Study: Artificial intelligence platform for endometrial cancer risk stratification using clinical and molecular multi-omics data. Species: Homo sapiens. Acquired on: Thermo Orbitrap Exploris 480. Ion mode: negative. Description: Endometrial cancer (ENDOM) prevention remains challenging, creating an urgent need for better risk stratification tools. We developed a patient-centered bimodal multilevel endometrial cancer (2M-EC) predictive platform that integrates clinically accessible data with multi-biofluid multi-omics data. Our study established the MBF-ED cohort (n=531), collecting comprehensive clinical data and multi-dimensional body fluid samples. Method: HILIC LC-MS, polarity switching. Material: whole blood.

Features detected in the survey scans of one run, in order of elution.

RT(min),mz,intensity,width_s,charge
5.50,314.057,7.3e5,5,-
5.50,395.100,5.9e5,8,-
5.51,75.009,4.7e6,10,1
5.51,323.079,3.0e6,8,1
5.51,337.095,7.3e5,6,-
5.51,240.074,4.8e5,5,-
5.53,138.067,3.2e6,6,1
5.53,154.062,2.4e6,6,1
5.53,157.098,1.6e6,7,-
5.53,243.124,7.5e5,5,-
5.53,245.140,6.1e5,4,-
5.53,183.054,6.1e5,6,-
5.53,159.030,5.9e5,7,-
5.53,294.119,5.8e5,4,-
5.54,366.109,3.8e6,18,-
5.54,128.035,2.8e6,3,-
5.54,599.251,1.1e6,5,1
5.54,219.099,1.0e6,5,-
5.54,193.072,8.2e5,4,-
5.54,273.153,7.3e5,4,2
5.54,143.083,6.3e5,7,-
5.54,245.078,6.0e5,3,-
5.54,304.066,5.4e5,4,-
5.55,335.649,1.3e6,3,2
5.55,213.113,1.0e6,5,-
5.55,264.088,9.6e5,4,1
5.55,283.080,9.3e5,5,-
5.55,322.083,9.1e5,7,-
5.55,433.208,8.2e5,5,1
5.55,216.099,7.5e5,5,-
5.55,196.059,6.5e5,5,-
5.55,404.213,5.6e5,3,-
5.55,583.274,4.9e5,5,-
5.56,282.084,8.1e6,5,1
5.56,278.981,6.9e6,3,1
5.56,203.056,4.6e6,5,1
5.56,202.083,3.7e6,3,-
5.56,353.090,2.4e6,3,-
5.56,115.040,2.3e6,5,-
5.56,96.960,2.3e6,2,-
5.56,242.044,2.2e6,5,-
5.56,136.892,1.7e6,9,-
5.56,159.078,1.4e6,3,-
5.56,292.036,1.0e6,5,-
5.56,168.981,7.9e5,5,-
5.56,141.056,7.3e5,4,-
5.56,147.030,6.3e5,3,-
5.56,672.306,6.3e5,4,1
5.56,352.093,6.2e5,2,-
5.56,185.046,5.4e5,5,-
5.56,215.067,5.2e5,3,-
5.57,154.966,6.6e6,4,-
5.57,165.005,6.4e6,5,1
5.57,124.015,4.9e6,2,1
5.57,195.089,3.6e6,5,1
5.57,367.028,1.3e6,3,-
5.57,258.987,9.2e5,3,-
5.57,333.069,6.7e5,3,-
5.57,122.000,6.5e5,4,-
5.57,142.051,4.8e5,8,-
5.58,266.946,5.7e6,7,1
5.58,166.013,4.2e6,7,-
5.58,168.018,3.2e6,7,-
5.58,183.016,7.4e5,9,-
5.58,199.098,6.5e5,7,-
5.59,172.025,4.0e6,7,1
5.59,360.074,1.4e6,5,1
5.59,314.018,9.9e5,5,-
5.59,248.936,9.8e5,7,-
5.61,75.009,2.5e6,3,-
5.61,547.042,1.8e6,5,1
5.61,209.950,1.2e6,5,-
5.61,737.052,8.4e5,5,1
5.62,167.030,1.6e6,7,-
5.62,167.028,1.5e6,7,-
5.62,563.016,1.3e6,5,1
5.62,753.026,1.2e6,5,1
5.62,189.003,6.7e5,6,-
5.62,201.113,6.5e5,5,-
5.62,166.994,5.5e5,49,-
5.64,373.005,3.7e6,7,1
5.64,115.059,2.1e6,5,-
5.64,768.999,8.3e5,3,1
5.65,74.025,1.2e6,4,-
5.66,175.025,2.5e6,5,1
5.66,279.053,1.9e6,3,-
5.66,159.041,1.2e6,5,-
5.66,202.036,1.0e6,5,-
5.66,111.009,7.8e5,2,-
5.66,135.895,5.7e5,12,-
5.66,278.057,5.4e5,3,-
5.66,485.167,5.4e5,5,1
5.67,323.079,6.5e6,3,1
5.67,87.009,3.1e6,7,-
5.67,322.083,1.8e6,3,-
5.67,157.014,1.4e6,5,-
5.67,116.929,1.2e6,3,-
5.67,197.082,8.3e5,5,1
5.67,180.060,6.5e5,5,-
5.67,230.067,4.8e5,5,-
5.68,85.030,1.7e6,6,1
5.68,103.040,1.6e6,30,-
5.69,154.062,2.2e6,2,1
5.69,175.072,6.4e5,5,-
5.69,155.046,5.3e5,12,-
5.70,367.105,4.9e6,4,1
5.70,75.009,3.9e6,10,1
5.70,215.033,3.8e6,7,-
5.70,166.062,2.3e6,6,1
5.70,346.126,2.2e6,5,1
5.70,194.970,1.4e6,4,-
5.70,217.030,1.4e6,7,1
5.70,366.109,1.3e6,4,-
5.70,221.012,1.2e6,3,-
5.71,267.110,2.6e6,5,1
5.71,278.125,9.9e5,6,-
5.71,158.082,5.5e5,7,-
5.71,107.049,5.4e5,6,-
5.72,383.687,8.4e5,4,2
5.74,149.046,2.0e6,6,1
5.74,74.025,1.0e6,15,-
5.75,141.017,2.4e6,4,-
5.75,264.041,9.8e5,7,1
5.75,127.051,7.6e5,4,-
5.75,412.211,6.3e5,5,2
5.76,311.666,1.2e6,6,2
5.76,624.339,9.5e5,6,1
5.76,71.014,8.7e5,7,-
5.77,72.993,4.5e6,15,-
5.77,253.057,1.4e6,9,1
5.78,191.056,2.0e6,7,1
5.78,383.065,1.0e6,9,1
5.79,125.018,7.3e5,8,-
5.81,187.098,1.2e6,4,1
5.81,236.861,7.7e5,12,-
5.83,73.029,8.0e5,5,-
5.85,141.017,2.7e6,5,-
5.85,124.007,8.1e5,7,-
5.85,269.088,6.5e5,3,-
5.85,225.053,4.9e5,5,-
5.86,350.869,8.5e5,14,1
5.86,252.892,5.9e5,13,-
5.86,567.317,5.1e5,5,1
5.88,114.980,7.0e5,3,-
5.89,879.894,9.1e5,7,1
5.89,145.062,7.2e5,7,-
5.90,116.072,3.5e6,15,-
5.90,212.033,5.0e5,16,-
5.91,503.196,6.1e5,11,1
5.93,165.005,1.6e6,5,-
5.94,195.051,3.7e6,7,1
5.94,327.976,3.6e6,5,1
5.94,290.020,1.4e6,5,1
5.94,119.017,7.6e5,9,-
5.94,365.932,5.2e5,5,-
5.95,245.043,8.8e5,5,-
5.95,425.953,7.7e5,5,-
5.95,221.031,6.9e5,6,-
5.96,150.023,1.6e6,6,-
5.96,71.014,7.2e5,11,-
5.97,200.033,7.0e5,9,-
5.97,248.000,6.4e5,5,-
5.98,102.056,1.8e6,5,-
5.98,826.722,7.0e5,13,-
5.98,336.971,6.9e5,22,-
5.98,170.970,5.8e5,8,-
5.99,644.800,1.5e6,15,1
5.99,393.883,7.5e5,29,-
6.00,156.981,1.3e6,9,-
6.00,257.036,9.7e5,9,-
6.00,924.699,9.3e5,9,1
6.00,546.823,8.0e5,18,-
6.00,874.711,4.8e5,11,1
6.01,744.778,1.3e6,24,-
6.01,824.723,9.7e5,13,1
6.03,408.911,8.3e6,23,1
6.03,490.857,5.1e6,25,-
6.03,394.878,2.4e6,32,-
6.03,1020.677,7.9e5,11,-
6.03,844.752,7.7e5,20,1
6.03,105.019,7.1e5,7,-
6.03,240.952,6.8e5,7,-
6.03,184.098,6.1e5,7,-
6.04,392.880,8.1e6,31,-
6.04,310.934,5.5e6,23,1
6.04,840.754,3.3e6,21,1
6.04,690.808,2.2e6,20,1
6.04,742.777,1.9e6,26,-
6.04,187.001,1.3e6,16,-
6.04,1036.707,1.2e6,18,1
6.04,922.700,1.1e6,9,1
6.04,338.929,8.7e5,12,-
6.04,434.948,7.6e5,20,-
6.04,942.729,6.9e5,11,-
6.04,971.690,5.3e5,5,-
6.04,931.713,4.9e5,3,1
6.05,980.742,5.0e6,13,-
6.05,451.925,4.8e6,16,-
6.05,982.740,4.0e6,14,1
6.05,606.863,2.3e6,20,1
6.05,938.731,1.8e6,19,1
6.05,142.975,1.8e6,22,-
6.05,854.743,1.3e6,8,1
6.05,903.732,1.2e6,7,1
6.05,592.830,1.2e6,20,-
6.05,952.723,1.1e6,6,1
6.05,1022.674,1.1e6,9,1
6.05,902.734,1.1e6,5,-
6.05,1021.679,9.5e5,5,-
6.05,1120.652,9.3e5,11,1
6.05,159.992,8.9e5,22,-
6.05,805.754,8.8e5,5,1
6.05,1176.696,8.6e5,9,-
6.05,853.745,8.2e5,6,2
6.05,646.801,7.5e5,28,-
6.05,76.313,7.4e5,19,-
6.05,1070.666,7.3e5,5,1
6.05,1118.655,7.0e5,16,1
6.05,1002.708,6.8e5,7,1
6.05,951.724,6.5e5,10,-
6.05,972.688,6.4e5,9,1
6.05,510.885,5.6e5,18,-
6.05,1001.710,5.5e5,9,-
6.05,746.777,5.0e5,10,-
6.06,506.888,7.4e6,22,1
6.06,842.829,3.3e6,9,-
6.06,166.018,2.3e6,6,-
6.06,552.896,1.4e6,9,-
6.06,491.860,6.4e5,24,-
6.06,737.796,5.6e5,5,-
6.06,87.200,5.4e5,16,-
6.06,804.756,4.9e5,9,-
6.07,286.060,4.8e6,6,-
6.07,410.909,2.6e6,22,-
6.07,886.762,2.2e6,15,1
6.07,788.785,2.2e6,17,-
6.07,384.037,2.0e6,6,-
6.07,492.855,2.0e6,25,-
6.07,356.940,8.8e5,15,-
6.07,719.834,5.3e5,7,-
6.07,1000.713,4.8e5,5,-
6.07,439.936,4.8e5,8,-
6.08,479.948,8.2e6,8,-
6.08,744.853,7.5e6,9,1
6.08,381.971,7.0e6,8,-
6.08,577.925,4.8e6,8,1
6.08,604.865,4.7e6,20,1
6.08,675.902,3.7e6,7,-
6.08,715.837,3.4e6,8,1
6.08,130.051,2.9e6,9,1
6.08,813.814,2.5e6,8,-
6.08,481.947,2.5e6,8,1
6.08,617.860,2.4e6,9,-
6.08,1078.718,2.2e6,9,1
6.08,815.813,1.9e6,8,1
6.08,187.021,1.7e6,7,-
6.08,127.051,1.7e6,2,-
6.08,677.901,1.6e6,8,-
6.08,535.915,1.4e6,7,-
6.08,913.790,1.4e6,8,-
6.08,981.747,1.2e6,13,-
6.08,619.858,1.2e6,8,-
6.08,775.878,1.1e6,7,-
6.08,871.856,1.1e6,5,-
6.08,519.884,8.1e5,9,-
6.08,918.246,8.1e5,3,1
6.08,869.782,6.8e5,9,-
6.08,873.855,6.5e5,7,-
6.08,71.876,6.3e5,14,-
6.08,339.961,6.2e5,7,-
6.08,834.777,5.9e5,9,-
6.08,1107.745,5.7e5,7,1
6.08,915.787,5.5e5,7,-
6.08,635.890,4.8e5,7,-
6.09,844.828,2.2e6,9,1
6.09,911.792,2.0e6,7,-
6.09,773.879,1.8e6,7,-
6.09,940.805,1.4e6,8,-
6.09,650.875,1.4e6,13,1
6.09,1011.767,1.1e6,8,-
6.09,942.806,1.1e6,8,-
6.09,748.850,1.0e6,8,-
6.09,1178.693,9.9e5,8,1
6.09,1082.714,8.9e5,13,-
6.09,436.906,7.2e5,11,-
6.09,108.012,6.9e5,9,-
6.09,1038.783,6.3e5,7,-
6.09,428.875,5.9e5,7,-
6.09,1040.784,5.9e5,6,-
6.09,1081.719,5.6e5,14,-
6.10,132.946,1.3e6,5,-
6.10,328.901,8.8e5,5,-
6.10,426.878,5.8e5,5,-
6.10,760.743,4.8e5,11,-
6.10,664.764,4.8e5,6,-
6.11,676.905,7.0e5,7,-
6.11,506.911,5.9e5,5,-
6.11,312.956,4.8e5,5,-
6.11,537.914,4.8e5,9,-
6.12,127.051,3.7e6,3,-
6.12,188.016,2.3e6,8,-
6.12,283.994,2.2e6,8,-
6.12,87.009,1.9e6,7,-
6.12,717.836,1.7e6,9,-
6.12,480.952,1.3e6,7,-
6.12,1009.768,1.2e6,8,-
6.12,633.891,1.1e6,7,-
6.12,145.062,7.1e5,7,-
6.12,606.952,6.7e5,7,-
6.13,245.055,7.7e6,5,1
6.13,215.044,6.3e6,7,1
6.13,383.969,1.6e6,7,-
6.13,437.938,1.1e6,8,-
6.13,421.907,1.1e6,7,-
6.13,228.028,1.1e6,9,-
6.13,284.995,9.1e5,5,-
6.13,382.974,8.7e5,7,-
6.13,508.975,8.6e5,7,-
6.13,814.817,5.8e5,7,-
6.13,348.914,5.3e5,5,-
6.13,175.025,5.2e5,5,-
6.13,774.881,4.9e5,6,-
6.13,912.794,4.8e5,9,-
6.15,212.981,3.7e6,5,-
6.15,310.958,3.5e6,5,1
6.15,182.970,2.6e6,5,-
6.15,408.934,1.4e6,5,-
6.15,257.066,1.0e6,4,-
6.15,378.924,8.0e5,5,-
6.15,410.998,7.6e5,7,-
6.15,254.054,6.7e5,6,-
6.15,244.023,4.8e5,5,-
6.16,280.947,2.0e6,5,-
6.16,225.028,1.5e6,8,-
6.16,757.859,8.7e5,7,-
6.17,74.025,6.5e6,5,-
6.17,607.935,1.7e6,8,1
6.17,265.995,1.2e6,7,-
6.17,253.984,9.8e5,9,-
6.17,363.972,8.9e5,7,-
6.17,284.065,7.2e5,7,-
6.17,168.018,6.0e5,8,-
6.17,659.881,5.7e5,7,-
6.17,559.926,5.0e5,7,-
6.18,411.982,2.6e6,8,1
6.18,509.959,2.6e6,8,1
6.18,843.830,9.4e5,14,-
6.18,187.109,9.4e5,7,-
6.18,547.915,7.6e5,8,-
6.18,314.005,7.5e5,8,-
6.18,449.938,7.4e5,8,-
6.19,275.065,6.4e6,7,1
6.19,287.076,2.1e6,6,-
6.19,351.961,1.5e6,8,-
6.19,705.913,9.3e5,8,-
6.19,619.947,8.8e5,7,-
6.19,717.923,5.7e5,7,-
6.20,130.062,5.0e6,7,1
6.20,228.039,4.5e6,7,1
6.20,521.970,1.7e6,7,-
6.20,461.949,7.6e5,7,-
6.20,855.836,5.6e5,7,-
6.20,707.911,5.4e5,9,-
6.20,857.834,5.3e5,6,-
6.20,523.969,5.1e5,7,-
6.20,941.807,5.0e5,11,-
6.20,803.889,4.9e5,7,-
6.20,759.857,4.8e5,7,-
6.21,74.025,6.1e6,5,-
6.21,423.994,1.5e6,7,-
6.21,337.078,5.9e5,5,-
6.21,326.016,5.8e5,7,-
6.23,112.052,8.1e5,32,-
6.28,282.086,6.4e5,7,-
6.28,322.020,5.2e5,7,-
6.28,419.996,4.8e5,6,-
6.28,492.932,4.8e5,6,-
6.29,132.946,1.8e6,3,-
6.29,328.901,6.9e5,3,-
6.30,114.980,9.5e5,34,-
6.30,156.984,9.0e5,4,-
6.31,294.903,5.9e6,38,1
6.31,327.181,9.5e5,13,1
6.31,172.073,6.0e5,7,-
6.31,271.070,5.7e5,7,-
6.31,244.971,5.2e5,5,-
6.32,146.082,1.8e6,9,1
6.32,220.119,1.4e6,9,1
6.32,199.002,5.3e5,6,-
6.32,309.171,5.1e5,23,-
6.32,726.746,4.9e5,13,-
6.34,119.017,1.5e6,6,-
6.34,201.124,1.3e6,7,1
6.34,308.099,7.8e5,7,-
6.34,236.957,7.6e5,6,-
6.34,879.894,6.7e5,4,1
6.34,131.083,4.7e5,7,-
6.36,172.002,4.6e6,7,1
6.36,221.031,1.3e6,7,-
6.36,201.028,8.9e5,3,-
